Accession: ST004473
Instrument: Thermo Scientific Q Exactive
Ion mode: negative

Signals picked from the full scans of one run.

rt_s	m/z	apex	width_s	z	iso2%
872	244.130	1.0e5	12	-	-
872	130.135	4.2e4	32	-	-
878	174.955	8.7e4	73	-	-
879	156.999	9.2e4	21	-	-
879	94.951	9.1e4	10	-	-
879	116.035	4.0e4	7	-	-
882	198.954	7.3e4	117	-	-
887	106.041	3.1e5	28	1	-
887	107.036	5.4e4	25	-	-
891	341.178	1.8e5	17	-	-
900	155.947	7.8e4	113	-	-
901	313.172	2.5e5	18	1	-
901	232.979	1.7e5	104	-	-
901	156.998	9.1e4	9	-	-
901	336.899	4.9e4	88	-	-
902	196.994	2.4e5	117	-	-
902	254.961	5.2e4	107	-	-
903	232.925	1.4e5	89	-	-
903	340.924	4.2e4	103	-	-
904	173.957	1.4e5	111	-	-
905	100.986	1.2e5	129	-	-
905	134.973	6.5e4	103	-	-
905	96.985	6.0e4	158	-	-
905	194.940	4.6e4	103	-	-
906	95.010	1.0e5	47	-	-
906	99.009	4.0e4	18	-	-
907	176.984	1.3e5	117	-	-
907	94.951	1.1e5	8	-	-
907	140.963	8.4e4	6	-	-
907	276.932	4.5e4	105	-	-
907	280.957	4.0e4	113	-	-
909	144.975	7.1e4	113	-	-
909	121.014	6.5e4	21	-	-
910	156.998	9.2e4	6	-	-
913	156.998	9.1e4	5	-	-
915	141.071	8.5e4	15	-	-
915	114.936	6.8e4	193	-	-
918	156.998	8.9e4	4	-	-
920	258.921	4.2e4	106	-	-
922	94.951	1.0e5	6	-	-
924	156.998	9.6e4	5	-	-
926	156.998	9.3e4	7	-	-
926	121.014	6.1e4	6	-	-
928	101.981	8.0e4	47	-	-
930	99.009	4.6e4	21	-	-
931	145.971	5.2e4	46	-	-
933	162.960	1.8e5	108	-	-
933	156.998	9.3e4	5	-	-
934	143.991	1.5e5	47	-	-
934	188.939	9.4e4	111	-	-
935	204.971	2.1e5	113	-	-
937	270.943	8.6e4	106	-	-
938	130.135	3.9e4	26	-	-
939	140.964	9.8e4	12	-	-
939	123.989	5.0e4	50	-	-
939	246.981	1.3e5	114	-	-
939	228.932	1.2e5	107	-	-
939	286.974	5.7e4	106	-	-
943	181.009	3.3e5	137	-	-
944	223.020	1.3e5	138	-	-
945	116.035	5.4e4	65	-	-
949	112.052	1.7e5	64	-	-
949	140.963	8.6e4	6	-	-
949	94.951	7.2e4	6	-	-
950	141.070	9.0e4	4	-	-
952	313.931	1.2e5	57	-	-
953	130.040	4.4e4	11	-	-
954	282.958	9.1e4	21	-	-
954	94.951	7.7e4	11	-	-
954	130.135	4.3e4	7	-	-
956	247.990	4.0e4	20	-	-
957	98.972	8.6e4	38	-	-
957	237.950	6.7e4	14	-	-
957	200.955	5.9e4	32	-	-
958	278.932	5.0e4	24	-	-
958	133.014	1.1e5	59	-	-
958	260.976	1.1e5	37	-	-
959	96.976	1.1e5	129	-	-
959	78.936	3.9e4	6	-	-
960	97.000	1.3e5	2	-	-
960	161.914	6.6e4	20	-	-
960	147.030	4.2e4	41	-	-
961	141.070	8.2e4	21	-	-
962	96.960	4.2e5	4	-	-
962	96.939	1.3e5	3	-	-
963	116.035	6.5e4	31	-	-
963	260.892	5.0e4	32	-	-
963	121.014	4.3e4	8	-	-
963	130.135	4.4e4	20	-	-
964	97.000	2.0e5	10	-	-
964	95.010	7.9e4	21	-	-
964	122.025	4.6e4	5	-	-
964	238.910	4.6e4	51	-	-
965	298.932	6.8e4	52	-	-
965	191.020	4.2e5	51	-	-
965	222.135	4.1e5	20	1	-
965	181.947	7.6e4	56	-	-
965	88.988	6.8e4	53	-	-
965	111.009	5.2e4	54	-	-
965	130.040	4.1e4	7	-	-
968	78.937	4.0e4	8	-	-
968	94.951	7.8e4	5	-	-
969	254.959	4.9e4	49	-	-
971	78.981	7.8e4	10	-	-
973	140.963	6.3e4	13	-	-
973	130.040	4.3e4	20	-	-
973	96.939	2.3e5	4	-	-
973	336.888	1.1e5	41	-	-
973	140.964	5.8e4	7	-	-
974	159.965	1.4e5	44	-	-
974	356.862	7.8e4	42	-	-
974	141.071	5.4e4	4	-	-
975	156.998	1.0e5	40	-	-
975	122.025	3.8e4	12	-	-
976	78.937	8.1e4	7	-	-
976	94.951	8.0e4	7	-	-
977	97.000	2.4e5	14	-	-
977	178.884	1.3e5	38	-	-
977	198.918	1.1e5	46	-	-
977	78.981	8.6e4	12	-	-
977	334.880	8.1e4	38	-	-
977	141.070	6.0e4	5	-	-
977	196.903	4.9e4	7	-	-
977	434.864	4.7e4	35	-	-
977	130.135	4.0e4	11	-	-
978	98.974	1.5e5	60	-	-
979	176.936	3.4e5	42	-	-
979	197.895	1.3e5	38	-	-
979	156.998	9.4e4	5	-	-
980	141.070	5.8e4	5	-	-
981	95.010	8.5e4	12	-	-
981	158.925	5.2e4	41	-	-
981	80.963	5.0e4	58	-	-
982	412.882	6.4e4	35	-	-
982	216.928	4.2e5	46	-	-
982	274.872	3.3e5	37	-	-
982	396.854	4.9e4	41	-	-
983	96.939	2.6e5	5	-	-
983	156.998	1.0e5	3	-	-
983	78.936	8.8e4	5	-	-
983	292.924	9.5e4	36	-	-
984	278.950	4.5e4	39	-	-
985	97.000	2.3e5	2	-	-
985	95.010	9.2e4	4	-	-
985	78.981	8.0e4	5	-	-
985	96.985	5.2e4	7	-	-
985	454.839	5.0e4	36	-	-
985	122.025	3.9e4	5	-	-
986	276.895	9.0e4	47	-	-
986	294.906	4.6e4	49	-	-
986	155.063	3.9e4	6	-	-
986	130.135	3.8e4	6	-	-
986	272.924	3.7e4	38	-	-
987	95.010	8.9e4	4	-	-
987	78.981	7.7e4	4	-	-
987	194.901	6.2e4	27	-	-
987	141.070	5.2e4	5	-	-
988	198.983	6.8e4	46	-	-
988	98.956	5.2e4	38	-	-
989	194.937	5.9e4	37	-	-
989	116.035	5.8e4	10	-	-
989	275.872	5.1e4	35	-	-
990	314.880	2.4e5	35	-	-
990	96.939	2.5e5	4	-	-
991	97.000	2.5e5	4	-	-
991	122.025	4.2e4	9	-	-
992	236.903	1.9e5	37	-	-
992	352.850	9.2e4	35	-	-
992	175.946	6.7e4	41	-	-
994	96.939	2.4e5	5	-	-
994	99.009	5.3e4	81	-	-
994	180.041	4.2e4	65	-	-
994	234.914	3.8e5	39	-	-
994	348.912	8.6e4	34	-	-
994	374.847	3.8e4	32	-	-
996	252.924	4.0e5	41	-	-
996	330.902	1.3e5	38	1	-
996	95.976	8.9e4	41	-	-
996	270.925	5.9e4	33	-	-
996	358.887	5.3e4	27	-	-
996	156.936	4.5e4	39	-	-
996	356.898	3.7e4	30	-	-
997	95.010	1.1e5	5	-	-
997	141.071	6.0e4	6	-	-
998	176.944	4.5e4	44	-	-
999	96.939	2.2e5	3	-	-
999	97.000	2.1e5	4	-	-
999	196.910	4.7e4	43	-	-
999	91.030	4.0e4	17	-	-
999	235.913	3.8e4	36	-	-
999	312.891	1.3e5	39	-	-
999	95.010	9.0e4	5	-	-
1000	96.939	2.4e5	4	-	-
1000	196.902	7.6e4	27	-	-
1001	94.951	1.2e5	5	-	-
1001	140.963	6.2e4	5	-	-
1001	200.943	5.5e4	44	-	-
1001	154.940	4.8e4	16	-	-
1002	253.924	4.2e4	34	-	-
1002	278.921	4.1e4	30	-	-
1002	273.883	1.9e5	34	-	-
1003	270.889	4.2e4	29	-	-
1004	97.000	2.3e5	5	-	-
1004	78.981	7.6e4	7	-	-
1004	196.904	5.0e4	26	-	-
1005	95.010	1.2e5	6	-	-
1005	350.861	1.1e5	32	-	-
1005	141.071	5.9e4	7	-	-
1005	274.880	5.5e4	24	-	-
1005	130.135	3.8e4	8	-	-
1005	192.911	1.5e5	44	-	-
1005	155.063	4.8e4	6	-	-
1005	314.931	4.7e4	61	-	-
1005	122.025	4.7e4	12	-	-
1007	352.861	4.1e4	7	-	-
1008	86.000	2.3e5	113	-	-
1008	313.931	8.1e4	3	-	-
1008	78.937	6.6e4	10	-	-
1008	96.985	6.4e4	23	-	-
1008	174.955	3.9e4	33	-	-
1009	95.980	3.8e5	198	-	-
1009	96.939	2.0e5	9	-	-
1009	112.052	1.6e5	5	-	-
1009	278.001	6.5e4	5	-	-
1009	140.964	6.0e4	10	-	-
1009	154.940	4.7e4	10	-	-
1010	145.098	6.1e4	52	-	-
1010	146.966	3.5e5	5	-	-
1011	192.957	1.8e5	4	-	-
1011	97.000	2.0e5	14	-	-
1012	96.985	8.6e4	12	-	-
1012	94.951	8.3e4	6	-	-
1012	78.981	6.7e4	13	-	-
1012	78.937	4.5e4	5	-	-
1013	96.977	2.6e5	187	-	-
1013	192.957	2.8e5	2	-	-
1014	156.927	2.8e5	2	-	-
1014	167.983	5.8e4	42	-	-
1014	95.986	5.5e4	5	-	-
1014	227.005	1.2e5	78	-	-
1014	271.999	8.4e4	28	-	-
1014	365.051	4.4e4	31	-	-
1015	157.053	4.1e5	5	-	-
1015	156.929	2.0e5	6	-	-
1015	95.010	1.2e5	14	-	-
1015	134.925	5.8e4	10	-	-
1015	155.063	4.9e4	16	-	-
1015	130.135	4.0e4	12	-	-
1016	162.940	2.9e5	11	-	-
1016	156.001	2.2e5	207	-	-
1016	161.944	6.0e4	9	-	-
1016	117.955	4.8e4	11	-	-
1016	155.065	4.7e4	10	-	-
1016	132.946	4.7e4	11	-	-
1016	160.949	3.5e5	10	-	-
1016	270.003	2.0e5	33	-	-
1016	232.902	1.6e5	14	-	-
1016	330.880	1.4e5	11	-	-
1016	238.859	1.0e5	8	-	-
1017	160.968	9.1e4	10	-	-
1017	95.986	7.3e4	4	-	-
1017	154.941	4.5e4	8	-	-
1017	150.947	4.5e4	8	-	-
1017	298.862	4.2e4	7	-	-
1017	336.818	4.0e4	6	-	-
1017	270.849	3.8e4	5	-	-
1017	139.994	3.7e4	6	-	-
1017	292.924	1.8e5	8	-	-
1017	270.935	7.4e4	10	-	-
1017	292.828	4.3e4	7	-	-
1017	274.903	3.7e4	8	-	-
1018	252.892	2.3e5	8	-	-
1018	230.913	1.2e5	9	-	-
1018	296.882	1.0e5	7	-	-
1018	156.005	1.0e5	197	-	-
1018	216.994	9.0e4	10	-	-
1018	334.838	7.3e4	8	-	-
1018	72.969	5.3e4	8	-	-
1018	180.038	4.0e4	208	-	-
1018	197.020	3.7e4	66	-	-
1018	228.119	3.7e4	223	-	-
1019	116.960	2.9e5	12	-	-
1019	196.926	1.3e5	8	-	-
1019	139.976	5.4e4	11	-	-
1019	358.799	4.6e4	4	-	-
1020	294.903	2.6e5	16	-	-
1020	130.060	2.2e5	205	-	-
1020	256.947	2.0e5	8	-	-
1020	96.939	1.8e5	7	-	-
1020	194.908	1.5e5	6	-	-
1020	276.854	1.2e5	6	-	-
1020	94.951	1.1e5	14	-	-
1020	222.885	1.1e5	6	-	-
1020	290.935	9.3e4	10	-	-
1020	296.901	5.9e4	8	-	-
1020	320.843	5.4e4	5	-	-
1020	272.895	5.4e4	6	-	-
1020	320.862	5.2e4	6	-	-
1020	154.940	5.1e4	12	-	-
1020	160.993	3.8e4	7	-	-
1020	256.864	3.7e4	5	-	-
1020	142.975	3.3e5	12	-	-
1020	318.864	2.4e5	6	-	-
1020	314.906	2.4e5	7	-	-
1020	212.957	2.4e5	9	-	-
1020	280.908	1.4e5	7	-	-
1020	116.978	1.1e5	9	-	-
1020	238.917	1.1e5	6	-	-
1020	198.962	7.9e4	5	-	-
1020	378.885	6.5e4	6	-	-
1020	270.906	5.1e4	4	-	-
1020	158.925	4.8e4	6	-	-
1020	336.894	3.9e4	5	-	-
1021	134.973	1.9e5	12	-	-
1021	97.000	1.4e5	12	-	-
1021	342.825	9.1e4	5	-	-
1021	78.981	4.4e4	4	-	-
1021	157.986	4.2e4	9	-	-
1022	358.857	7.1e4	6	-	-
1022	282.888	5.2e4	5	-	-
1022	338.969	5.0e4	5	-	-
1022	412.883	4.6e4	8	-	-
1022	132.057	4.2e4	8	-	-
1022	216.928	2.0e5	9	-	-
1022	240.973	2.0e5	11	-	-
1022	96.939	1.5e5	6	-	-
1022	274.961	1.4e5	9	-	-
1022	400.867	1.2e5	9	-	-
1022	396.909	1.2e5	6	-	-
1022	99.047	8.6e4	239	-	-
1022	304.870	8.0e4	5	-	-
1022	336.888	7.0e4	6	-	-
1022	240.890	6.8e4	4	-	-
1022	92.025	6.3e4	4	-	-
1022	206.911	5.5e4	6	-	-
1022	312.917	5.3e4	6	-	-
1022	424.829	5.3e4	3	-	-
1022	80.012	5.3e4	10	-	-
1022	159.009	4.2e4	7	-	-
1022	266.914	4.1e4	4	-	-
1022	338.867	4.1e4	4	-	-
1023	276.950	3.4e5	9	-	-
1023	260.880	2.9e5	5	-	-
1023	214.939	1.8e5	7	-	-
1023	326.852	1.8e5	6	-	-
1023	264.934	1.4e5	6	-	-
1023	180.952	1.2e5	8	-	-
1023	320.920	9.7e4	6	-	-
1023	288.896	8.7e4	4	-	-
1023	482.870	7.8e4	4	-	-
1023	118.951	7.5e4	5	-	-
1023	386.872	7.2e4	6	-	-
1023	372.878	6.3e4	3	-	-
1023	143.970	6.2e4	10	-	-
1023	254.961	5.7e4	9	-	-
1023	402.846	5.6e4	5	-	-
1023	386.892	5.3e4	3	-	-
1023	348.917	5.0e4	3	-	-
1023	93.046	4.7e4	15	-	-
1023	262.819	4.2e4	5	-	-
1023	388.852	4.1e4	5	-	-
1023	116.043	4.1e4	144	-	-
1023	460.889	4.0e4	3	-	-
1023	148.071	3.8e4	8	-	-
1023	294.960	4.0e5	8	-	-
1023	188.939	4.0e5	3	-	-
1023	310.878	2.6e5	6	-	-
1023	342.883	2.3e5	6	-	-
1023	201.020	2.0e5	28	-	-
1023	256.921	1.2e5	6	-	-
1023	424.886	1.2e5	6	-	-
1023	296.943	1.0e5	8	-	-
1023	304.888	9.2e4	6	-	-
1023	408.854	8.9e4	6	-	-
1023	95.010	8.2e4	9	-	-
1023	366.844	7.7e4	5	-	-
1023	322.893	7.5e4	6	-	-
1023	236.065	5.5e4	7	-	-
1023	176.044	5.1e4	9	-	-
1023	238.901	4.0e4	5	-	-
1024	400.925	3.0e5	7	-	-
1024	198.981	1.2e5	9	-	-
1024	350.870	1.1e5	7	-	-
1024	362.912	1.0e5	6	-	-
1024	272.922	9.5e4	5	-	-
1024	178.980	9.0e4	7	-	-
1024	87.020	3.8e4	119	-	-
1024	179.976	8.1e4	9	-	-
1024	197.987	7.3e4	8	-	-
1024	224.916	6.9e4	6	-	-
1024	94.030	6.2e4	50	-	-
1024	256.995	4.8e4	8	-	-
1025	188.939	4.1e5	6	-	-
1025	336.971	3.4e5	8	-	-
1025	384.894	3.0e5	7	-	-
1025	264.953	2.8e5	10	-	-
1025	268.924	2.2e5	10	-	-
1025	392.881	1.8e5	7	-	-
1025	82.030	1.3e5	38	-	-
1025	416.842	9.6e4	5	-	-
